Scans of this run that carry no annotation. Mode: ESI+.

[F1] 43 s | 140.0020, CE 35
[65.8994, 66] [69.0338, 96] [70.4920, 68] [73.3433, 71] [82.5930, 75] [85.5359, 75] [87.8317, 77] [91.5741, 74] [103.1745, 83] [104.5471, 93] [105.3466, 69] [107.0269, 78] [121.4060, 100]

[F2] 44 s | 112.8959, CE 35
[97.9176, 25] [109.1282, 21] [112.8960, 100]

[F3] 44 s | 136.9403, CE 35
[74.0639, 75] [78.0876, 76] [95.0856, 100]

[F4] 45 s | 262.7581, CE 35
[57.0702, 5] [59.0494, 9] [112.8963, 100] [114.8936, 54] [186.8715, 4]

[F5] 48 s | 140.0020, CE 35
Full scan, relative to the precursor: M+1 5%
[51.0472, 90] [59.8063, 96] [59.8249, 83] [61.0481, 100] [61.2462, 91] [64.7624, 81] [68.0218, 95] [71.2998, 100] [81.6999, 82] [97.2039, 88] [115.1882, 96] [132.2826, 89]

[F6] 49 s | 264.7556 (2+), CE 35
[58.9924, 8] [61.6851, 8] [71.5831, 8] [73.4742, 8] [91.9236, 8] [104.3516, 8] [112.8964, 57] [114.8935, 100] [116.8915, 17] [124.1444, 8] [124.1495, 10] [128.3594, 8] [149.9881, 14] [149.9946, 10] [155.4758, 9] [170.5613, 8] [173.5358, 18] [174.9880, 9] [196.4094, 9] [201.2328, 9] [226.0770, 9] [245.0099, 9] [268.5037, 10] [403.3312, 10]

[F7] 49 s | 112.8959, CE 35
[50.5620, 24] [52.6230, 25] [63.7288, 27] [66.2734, 25] [67.3422, 23] [68.0956, 25] [69.1119, 31] [69.2634, 28] [74.1353, 33] [74.1395, 26] [82.6131, 28] [95.3999, 24] [100.3311, 25] [108.6362, 25] [112.8961, 100]

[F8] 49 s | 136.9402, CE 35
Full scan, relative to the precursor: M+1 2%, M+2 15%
[50.8020, 92] [50.8921, 84] [60.2782, 96] [67.3033, 83] [70.5236, 100] [96.9482, 84] [112.7946, 95] [116.8329, 99]

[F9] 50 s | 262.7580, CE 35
[59.0495, 14] [67.9418, 7] [77.9848, 6] [112.8963, 100] [114.8936, 54] [116.9726, 5] [120.8537, 6] [128.1528, 6] [149.9783, 7] [149.9910, 10] [149.9975, 7] [153.1893, 7]

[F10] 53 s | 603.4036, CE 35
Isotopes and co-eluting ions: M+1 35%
[59.0608, 100] [545.3523, 17]

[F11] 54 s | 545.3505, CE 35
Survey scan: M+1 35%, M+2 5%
[59.0609, 100]

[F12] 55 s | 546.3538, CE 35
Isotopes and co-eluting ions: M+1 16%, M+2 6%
[59.0608, 100] [60.0641, 5]

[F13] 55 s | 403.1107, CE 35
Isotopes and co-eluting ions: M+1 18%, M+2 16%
[66.0380, 51] [83.9777, 47] [332.8031, 54] [403.1124, 100]

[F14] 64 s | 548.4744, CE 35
[57.0703, 3] [67.0547, 4] [69.0703, 4] [81.0703, 5] [83.0860, 3] [93.0704, 2] [95.0860, 4] [119.0861, 7] [121.1017, 2] [208.1455, 2] [209.1293, 7] [210.1329, 3] [218.1296, 4] [292.2031, 15] [293.2065, 10] [513.4263, 5] [530.4337, 16] [531.4372, 100] [548.4780, 14]

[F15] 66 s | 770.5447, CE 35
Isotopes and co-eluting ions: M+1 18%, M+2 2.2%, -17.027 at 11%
[293.1875, 3] [294.1912, 2] [302.1878, 4] [303.1912, 4] [376.2617, 65] [377.2649, 100] [378.2679, 48] [393.2880, 3] [394.2914, 5] [395.2946, 3]

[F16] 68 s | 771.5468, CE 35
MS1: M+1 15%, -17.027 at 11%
[293.1870, 2] [294.1902, 3] [302.1874, 3] [303.1907, 5] [304.1937, 2] [376.2610, 47] [377.2644, 100] [378.2672, 91] [379.2699, 32] [394.2912, 5] [395.2947, 4]

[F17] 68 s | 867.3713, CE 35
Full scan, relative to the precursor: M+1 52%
[453.1695, 100]

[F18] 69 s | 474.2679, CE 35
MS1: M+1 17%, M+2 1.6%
[59.0608, 100] [60.0578, 2] [60.0641, 7]

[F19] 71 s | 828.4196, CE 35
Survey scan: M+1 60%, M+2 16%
[136.9407, 3] [182.0220, 2] [279.9995, 30] [414.2170, 100] [453.1678, 2] [685.4226, 7]

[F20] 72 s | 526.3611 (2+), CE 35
[81.0703, 5] [84.0812, 11] [102.0919, 61] [103.0950, 2] [123.1174, 11] [128.1076, 3] [145.0504, 1] [166.1595, 2] [167.1071, 3] [184.1703, 4] [202.1082, 10] [284.1872, 4] [285.1826, 2] [302.1976, 2] [324.2178, 2] [334.7285, 4] [335.2308, 1] [354.3112, 2] [375.7683, 6] [376.2710, 2] [385.2715, 3] [467.3498, 3] [476.3205, 2] [485.2865, 3] [526.3644, 100] [567.3671, 2] [585.3782, 3] [868.5602, 2]

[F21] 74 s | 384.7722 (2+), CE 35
[62.0604, 5] [81.0703, 10] [84.0812, 11] [95.0861, 2] [102.0919, 98] [103.0951, 5] [123.1174, 17] [128.1074, 5] [145.0502, 3] [184.1702, 4] [202.1081, 16] [234.1782, 4] [284.1870, 7] [302.1975, 2] [334.7294, 4] [384.7736, 100] [585.3770, 17] [586.3804, 6]

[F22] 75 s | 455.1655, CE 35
[52.9366, 9] [59.0607, 18] [62.0009, 8] [102.0917, 16] [149.9621, 9] [149.9697, 10] [149.9991, 14] [150.0081, 12] [159.1948, 9] [187.9021, 10] [194.1022, 9] [247.8812, 8] [275.1422, 8] [283.2278, 28] [283.2834, 14] [455.1704, 100]

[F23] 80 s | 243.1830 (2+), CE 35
[58.0656, 2] [62.0604, 13] [67.0547, 2] [81.0703, 18] [84.0812, 10] [85.0652, 2] [95.0860, 3] [102.0919, 100] [103.0952, 5] [123.1174, 27] [124.1206, 2] [128.1076, 4] [193.1390, 2] [243.1838, 37] [302.1974, 32] [303.2010, 4] [424.3073, 7]

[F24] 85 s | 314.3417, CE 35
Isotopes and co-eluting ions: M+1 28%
[57.0701, 10] [95.0185, 7] [172.8534, 6] [190.1355, 7] [215.0018, 7] [309.3354, 6] [314.3430, 100]

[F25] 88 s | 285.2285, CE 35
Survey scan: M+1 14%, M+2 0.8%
[59.0608, 100]

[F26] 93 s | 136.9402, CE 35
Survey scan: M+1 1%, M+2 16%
[50.0605, 90] [81.0701, 100] [95.0859, 94]

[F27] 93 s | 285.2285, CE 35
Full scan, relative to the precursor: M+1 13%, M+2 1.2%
[59.0608, 100]

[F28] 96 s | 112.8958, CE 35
[53.0449, 24] [70.0172, 22] [74.9754, 25] [112.8961, 100]

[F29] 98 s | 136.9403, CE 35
[81.0702, 100] [120.1124, 39]

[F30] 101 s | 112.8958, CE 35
[84.9972, 44] [87.9545, 51] [112.8961, 100]

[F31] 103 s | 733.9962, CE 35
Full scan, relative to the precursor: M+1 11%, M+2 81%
[55.9899, 8] [91.9317, 2] [91.9669, 66] [93.9640, 24] [108.9935, 100] [109.9774, 7] [110.9907, 34] [126.0198, 9] [128.0171, 3] [167.1026, 2] [197.9736, 33] [199.9708, 42] [201.9677, 8] [208.1582, 2] [216.8704, 2] [216.9974, 4] [250.9768, 9] [252.9742, 19] [254.9713, 7] [303.9800, 25] [305.9776, 75] [307.9748, 47] [309.9720, 8] [356.9837, 17] [358.9814, 55] [360.9785, 43] [362.9750, 7] [430.7112, 2]

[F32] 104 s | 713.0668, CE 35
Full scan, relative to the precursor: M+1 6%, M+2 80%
[71.0375, 17] [73.0346, 4] [88.0641, 45] [90.0611, 14] [105.0907, 5] [124.0409, 3] [126.0378, 2] [177.0442, 60] [179.0413, 68] [181.0382, 15] [194.0709, 2] [196.0680, 4] [230.0476, 5] [232.0447, 9] [234.0419, 5] [283.0510, 42] [285.0481, 100] [287.0452, 58] [289.0422, 9] [336.0542, 10] [338.0516, 37] [340.0485, 30] [342.0455, 6] [391.0551, 5] [393.0528, 6] [523.4722, 2]

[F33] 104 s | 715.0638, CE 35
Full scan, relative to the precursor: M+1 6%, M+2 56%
[71.0375, 16] [73.0345, 6] [88.0641, 35] [90.0611, 16] [105.0907, 5] [107.0877, 3] [177.0442, 52] [179.0413, 90] [181.0383, 32] [183.0353, 3] [196.0682, 5] [230.0472, 3] [232.0446, 9] [234.0417, 6] [283.0514, 23] [285.0482, 100] [287.0452, 87] [289.0423, 25] [291.0393, 2] [336.0547, 5] [338.0517, 29] [340.0488, 40] [342.0456, 17] [344.0426, 2] [393.0527, 5] [395.0493, 4]

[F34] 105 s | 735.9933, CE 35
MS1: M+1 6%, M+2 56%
[55.9899, 4] [91.9669, 56] [93.9640, 22] [97.1017, 3] [108.9935, 100] [110.9906, 41] [112.9883, 4] [126.0199, 9] [128.0173, 6] [197.9736, 26] [199.9707, 48] [201.9677, 20] [201.9776, 4] [216.9972, 6] [250.9767, 5] [252.9741, 21] [254.9714, 13] [256.9686, 3] [303.9811, 16] [305.9775, 54] [307.9748, 59] [309.9722, 19] [356.9839, 5] [358.9810, 38] [360.9784, 59] [362.9755, 25] [364.9738, 4] [547.4748, 26]

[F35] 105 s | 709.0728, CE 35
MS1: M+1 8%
[71.0374, 11] [88.0641, 41] [90.0611, 4] [105.0907, 6] [124.0407, 4] [177.0441, 79] [179.0413, 26] [194.0709, 7] [230.0471, 11] [232.0448, 4] [247.0735, 2] [283.0511, 100] [285.0482, 66] [336.0544, 34] [338.0515, 27] [389.0575, 3] [391.0555, 5]

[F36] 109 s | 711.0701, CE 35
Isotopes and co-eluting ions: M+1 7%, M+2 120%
[71.0375, 14] [73.0346, 2] [88.0641, 41] [90.0611, 8] [105.0907, 5] [124.0409, 3] [177.0442, 74] [179.0412, 48] [181.0382, 5] [194.0708, 5] [196.0676, 3] [230.0477, 9] [232.0446, 9] [283.0511, 71] [285.0481, 100] [287.0452, 26] [336.0546, 19] [338.0515, 39] [340.0487, 14] [391.0551, 6] [393.0514, 3]

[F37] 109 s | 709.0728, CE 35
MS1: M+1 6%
[71.0375, 15] [88.0641, 37] [90.0612, 4] [105.0907, 4] [124.0409, 4] [177.0442, 84] [179.0412, 23] [194.0707, 4] [230.0475, 10] [232.0447, 5] [283.0510, 100] [285.0481, 60] [336.0544, 33] [338.0515, 28] [389.0580, 4] [391.0557, 4]

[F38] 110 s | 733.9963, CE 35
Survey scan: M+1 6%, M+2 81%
[55.9900, 4] [91.9669, 65] [93.9640, 24] [108.9935, 100] [109.9772, 6] [110.9906, 33] [126.0200, 6] [132.9933, 3] [197.9736, 37] [199.9707, 40] [201.9682, 11] [215.0006, 3] [216.9976, 3] [250.9766, 9] [252.9743, 17] [254.9709, 9] [303.9803, 25] [305.9776, 69] [307.9545, 2] [307.9747, 45] [309.9714, 6] [356.9843, 15] [358.9810, 57] [360.9782, 57] [362.9749, 7]

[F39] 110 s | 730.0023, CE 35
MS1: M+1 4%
[52.9233, 3] [55.9899, 4] [76.9024, 3] [91.9668, 51] [93.9637, 4] [97.0163, 4] [108.9935, 100] [109.9774, 5] [110.9904, 8] [126.0200, 6] [179.9831, 3] [197.9736, 51] [199.9710, 15] [250.9773, 20] [252.9736, 10] [257.7516, 3] [303.9803, 71] [305.9776, 46] [324.3507, 3] [356.9839, 43] [358.9811, 39] [589.5233, 7]

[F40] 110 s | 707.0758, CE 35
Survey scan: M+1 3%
[71.0374, 10] [88.0640, 30] [105.0907, 3] [124.0407, 3] [177.0441, 71] [230.0475, 11] [283.0509, 100] [336.0316, 2] [336.0545, 42] [389.0583, 4]

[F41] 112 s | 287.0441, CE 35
[53.0627, 82] [81.0055, 90] [113.1436, 85] [203.1761, 100]

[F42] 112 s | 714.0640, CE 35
[71.0375, 18] [88.0641, 44] [90.0612, 14] [177.0442, 58] [178.0412, 7] [179.0413, 75] [180.0381, 8] [181.0383, 20] [196.0680, 5] [230.0473, 6] [232.0443, 15] [283.0511, 41] [284.0486, 6] [285.0481, 100] [286.0439, 17] [287.0452, 65] [288.0073, 6] [288.0418, 9] [289.0423, 13] [336.0544, 11] [338.0515, 40] [339.0491, 17] [340.0485, 47] [341.0464, 7] [342.0456, 14] [391.0550, 6] [393.0520, 10] [395.0491, 7]

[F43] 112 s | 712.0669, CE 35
[71.0375, 15] [88.0641, 45] [90.0611, 14] [105.0906, 7] [124.0408, 4] [177.0441, 73] [178.0413, 7] [179.0412, 57] [180.0383, 5] [181.0383, 11] [194.0705, 4] [230.0476, 7] [232.0449, 8] [283.0511, 58] [284.0466, 9] [285.0481, 100] [286.0434, 15] [287.0452, 36] [288.0418, 5] [336.0542, 18] [337.0531, 7] [338.0516, 46] [339.0491, 15] [340.0485, 26] [391.0557, 10] [392.0528, 5] [393.0527, 4] [523.4734, 6]

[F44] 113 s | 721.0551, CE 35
[71.0373, 10] [73.0344, 6] [88.0641, 36] [90.0611, 43] [109.1016, 7] [177.0440, 19] [179.0411, 58] [181.0383, 73] [183.0352, 16] [197.9742, 5] [232.0449, 6] [234.0413, 13] [236.0388, 8] [285.0476, 26] [287.0452, 85] [289.0422, 100] [291.0395, 38] [305.9774, 10] [340.0487, 16] [342.0450, 47] [344.0432, 37] [346.0400, 7] [358.9810, 10] [385.4261, 6] [395.0475, 6] [408.2826, 5] [549.4889, 33] [625.0247, 5]

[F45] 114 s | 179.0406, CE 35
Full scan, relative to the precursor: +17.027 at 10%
[50.2151, 89] [59.3843, 82] [65.3944, 78] [65.9793, 100] [91.9113, 86] [102.2122, 94] [164.5763, 83]

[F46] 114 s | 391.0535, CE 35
[50.9993, 32] [68.9903, 34] [71.0762, 34] [86.0332, 34] [88.0640, 79] [92.9851, 36] [149.0237, 100] [149.9764, 37] [149.9915, 70] [150.0003, 39] [150.0079, 40] [180.9048, 32] [237.9829, 35] [279.7093, 35] [357.3491, 35] [365.2477, 34]

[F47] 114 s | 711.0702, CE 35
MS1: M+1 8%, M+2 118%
[177.0443, 100] [179.0413, 69] [181.0383, 7] [283.0510, 16] [285.0481, 22] [287.0450, 6] [336.0545, 15] [338.0515, 30] [340.0486, 10]

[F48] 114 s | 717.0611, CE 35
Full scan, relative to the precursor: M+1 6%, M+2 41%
[69.0703, 4] [71.0375, 13] [73.0346, 7] [81.0704, 4] [88.0641, 35] [90.0611, 26] [95.0860, 4] [105.0906, 4] [177.0441, 28] [179.0413, 69] [181.0383, 42] [183.0353, 6] [196.0679, 3] [232.0445, 10] [234.0417, 8] [283.0511, 11] [285.0482, 60] [287.0452, 100] [289.0422, 49] [291.0393, 6] [338.0515, 13] [340.0486, 33] [342.0457, 29] [344.0428, 6] [393.0520, 3] [395.0486, 3] [575.5060, 25] [576.5094, 19]

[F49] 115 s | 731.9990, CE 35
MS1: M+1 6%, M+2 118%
[55.9900, 6] [91.9669, 66] [93.9639, 10] [108.9935, 100] [109.9773, 5] [110.9905, 22] [126.0201, 10] [197.9736, 41] [199.9707, 31] [201.9675, 4] [216.9977, 2] [250.9769, 17] [252.9739, 17] [303.9805, 50] [305.9775, 72] [307.9746, 18] [356.9839, 28] [358.9810, 67] [360.9783, 21]

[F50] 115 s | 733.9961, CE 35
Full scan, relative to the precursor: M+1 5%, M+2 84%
[55.9900, 5] [91.9669, 70] [93.9639, 21] [97.0166, 2] [108.9935, 100] [109.9773, 5] [110.9906, 33] [126.0201, 11] [128.0172, 3] [197.9734, 37] [199.9707, 51] [201.9679, 15] [215.0002, 2] [216.9976, 3] [250.9771, 10] [252.9744, 18] [254.9712, 7] [303.9805, 31] [305.9776, 80] [307.9746, 43] [309.9721, 7] [356.9843, 16] [358.9810, 53] [360.9783, 52] [362.9760, 11]

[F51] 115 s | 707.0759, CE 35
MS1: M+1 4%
[71.0374, 9] [88.0641, 24] [177.0442, 67] [194.0708, 2] [230.0475, 9] [283.0510, 100] [336.0546, 36] [389.0577, 5]

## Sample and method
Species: Vibrio cholerae
Instrument: Thermo Fusion Orbitrap
Study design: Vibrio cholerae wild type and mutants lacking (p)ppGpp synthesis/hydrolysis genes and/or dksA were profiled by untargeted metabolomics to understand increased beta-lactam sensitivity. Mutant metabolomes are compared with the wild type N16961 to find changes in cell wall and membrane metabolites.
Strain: N16961 background
Material: bacterial cells
Method: hilic pos
This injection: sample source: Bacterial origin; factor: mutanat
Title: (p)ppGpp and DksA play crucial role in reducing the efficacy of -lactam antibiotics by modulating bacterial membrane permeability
